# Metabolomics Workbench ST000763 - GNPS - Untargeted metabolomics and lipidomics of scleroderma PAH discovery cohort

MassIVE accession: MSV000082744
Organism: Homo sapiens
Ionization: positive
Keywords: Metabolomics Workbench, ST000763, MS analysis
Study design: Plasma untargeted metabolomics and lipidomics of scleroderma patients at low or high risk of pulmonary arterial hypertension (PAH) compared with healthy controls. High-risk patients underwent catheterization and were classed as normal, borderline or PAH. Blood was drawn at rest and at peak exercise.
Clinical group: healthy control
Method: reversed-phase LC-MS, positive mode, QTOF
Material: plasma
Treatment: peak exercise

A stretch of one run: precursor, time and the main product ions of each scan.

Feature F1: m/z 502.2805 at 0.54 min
500.6833 3
415.2110 89
281.1377 8
135.0804 10
119.0863 46
88.1137 100
88.0772 91
70.0673 4

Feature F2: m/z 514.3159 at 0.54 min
514.3151 100
512.6752 2
415.2118 36
295.1169 1
281.1378 5
135.0807 5
119.0863 24
100.1134 43
83.0872 5
55.0575 2

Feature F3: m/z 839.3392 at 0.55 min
839.3381 13
453.1670 100
425.1360 29

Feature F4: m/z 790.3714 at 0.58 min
454.1713 5
453.1575 5
438.1920 3
437.1940 4
404.2053 55
387.1795 100
267.1228 9
121.0635 3
105.0693 5

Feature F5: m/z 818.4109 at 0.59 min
818.4061 25
432.2385 46
415.2118 100
404.2068 15
387.1802 28
281.1388 6
135.0809 3
119.0865 12

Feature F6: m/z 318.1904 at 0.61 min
318.1924 34
301.1666 30
113.0609 100
55.0220 18

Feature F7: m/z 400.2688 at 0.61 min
400.2726 100
383.2356 2
383.2040 12
365.2273 2
339.9710 4
338.9633 4
327.1320 1
199.0747 3
119.0874 2
100.1133 57
83.0939 3
83.0853 5

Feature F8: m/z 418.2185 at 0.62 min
418.2201 100
401.1867 6
400.9211 8
324.9111 3
297.1307 4
136.0824 4
135.0774 5
121.0944 10
120.0906 43
119.0868 47
107.0853 2
105.0691 2
91.0548 4
88.1146 3

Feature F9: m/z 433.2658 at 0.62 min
416.2148 82
415.2106 8
398.2044 6
296.1220 4
282.1434 22
281.1393 12
147.0660 5
136.0849 27
135.0816 45
129.0560 5
120.0902 62
119.0869 100
108.0907 5
107.0871 9

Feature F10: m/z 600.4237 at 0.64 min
600.4254 100
583.4308 1
540.1716 2
415.2483 3
415.2195 1
186.2240 22
186.1621 6
185.1635 3
169.1919 4
119.0830 1
113.1321 2
99.1192 2
85.1043 1
71.0891 1

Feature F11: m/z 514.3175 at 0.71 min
514.3140 100
512.6789 2
415.2112 51
397.2002 1
295.1183 2
281.1394 6
135.0815 7
119.0869 30
100.1141 55
83.0880 6
55.0582 2

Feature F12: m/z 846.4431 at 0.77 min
846.4401 12
432.2383 22
415.2113 100
281.1388 7
135.0813 3
119.0866 10

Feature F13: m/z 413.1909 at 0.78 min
413.1963 100
396.2898 8
395.9320 13
319.9135 20
318.9286 20
279.1244 76
263.1285 40
173.0885 7
151.0784 14
145.0999 3
133.0650 92
119.0890 6
105.0700 6
98.9834 13

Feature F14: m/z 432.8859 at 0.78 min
432.8848 77
416.2156 65
415.2109 100
322.9153 16
320.9196 19
281.1385 16
210.9505 16
208.9533 13
135.0807 31
133.0646 6
120.0897 9
119.0862 69
107.0870 7
98.9853 20

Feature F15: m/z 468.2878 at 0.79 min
468.2859 100
451.2223 2
451.1567 5
433.2042 4
395.0975 3
387.1886 1
313.1154 2
283.1653 2
217.1115 3
173.0791 1
155.0699 1
100.1128 29
83.0868 3
55.0581 1

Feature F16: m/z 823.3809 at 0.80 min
823.3773 52
455.1686 3
453.1675 2
438.1948 3
437.1931 100
409.1691 29
408.1870 3

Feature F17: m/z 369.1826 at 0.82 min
369.1846 85
313.1215 100
257.0578 14
227.0438 6
175.0186 8
133.0670 6
129.0674 3
83.0519 12

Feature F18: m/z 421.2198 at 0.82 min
421.2193 100
375.1600 2
338.9593 2
287.1712 1
287.1476 22
243.1465 1
234.1259 1
185.1023 1
185.0899 2
157.1023 1
153.0761 7
135.0700 1
79.0355 1

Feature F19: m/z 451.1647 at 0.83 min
451.1624 8
433.8889 100
432.8865 4
395.1039 2
323.9202 8
322.9180 5
321.9237 13
320.9204 8
211.9539 5
210.9515 9
209.9568 4
208.9543 7
98.9863 14

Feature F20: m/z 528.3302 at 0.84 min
528.3315 100
511.3820 2
472.1393 4
471.1371 2
468.1324 10
429.2270 13
415.2065 7
394.0778 2
334.0605 2
135.0802 2
133.1010 3
119.0876 7
100.1143 26
83.0884 3

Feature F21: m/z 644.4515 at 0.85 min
644.4505 32
230.2486 100

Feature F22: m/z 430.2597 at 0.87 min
430.2599 46
413.1955 52
413.1789 9
412.2741 6
385.2087 5
318.9253 7
314.1195 5
279.1263 50
263.1300 22
251.1291 35
151.0754 7
133.1016 5
133.0661 100
119.0873 6

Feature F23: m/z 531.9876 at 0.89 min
531.9866 72
433.1816 3
119.0851 2
100.1137 100
83.0866 7

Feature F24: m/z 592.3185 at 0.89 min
592.3159 100
536.2327 2
531.8520 2
519.1757 2
493.2071 6
451.1958 2
451.1631 12
433.1704 1
395.0996 3
331.1254 1
272.2601 1
100.1112 2
88.1134 10
88.0771 2

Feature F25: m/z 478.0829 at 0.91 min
478.0840 77
461.2373 13
461.2102 12
461.1840 3
461.1416 10
449.2817 16
437.1778 10
436.9063 26
436.8857 3
434.2625 6
102.1254 17
100.1126 100
83.0837 3

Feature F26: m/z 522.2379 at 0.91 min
522.2366 14
505.2151 10
449.1485 100
393.0874 46
337.0239 14
260.9935 5

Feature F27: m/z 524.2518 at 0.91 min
524.2576 18
507.2301 10
451.1656 100
450.1543 3
433.1572 6
395.1014 23
387.1986 7
377.0902 5
339.0362 4
331.1328 12
272.2631 3

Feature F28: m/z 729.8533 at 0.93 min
729.8501 20
712.8260 100
602.8629 2
394.9115 12
392.9151 9
284.9437 5
282.9458 9
273.2626 2
272.2589 4
172.9765 15

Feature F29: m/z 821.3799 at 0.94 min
821.3812 52
479.2316 3
453.1646 6
437.1955 84
423.1572 3
407.1821 100

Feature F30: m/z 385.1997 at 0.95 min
367.1843 4
281.0945 2
280.9856 2
265.1474 7
264.9555 2
251.1282 64
156.0929 2
151.0714 2
135.0786 2
133.0646 100
119.0815 4
105.0728 6
79.0602 2
59.0632 2
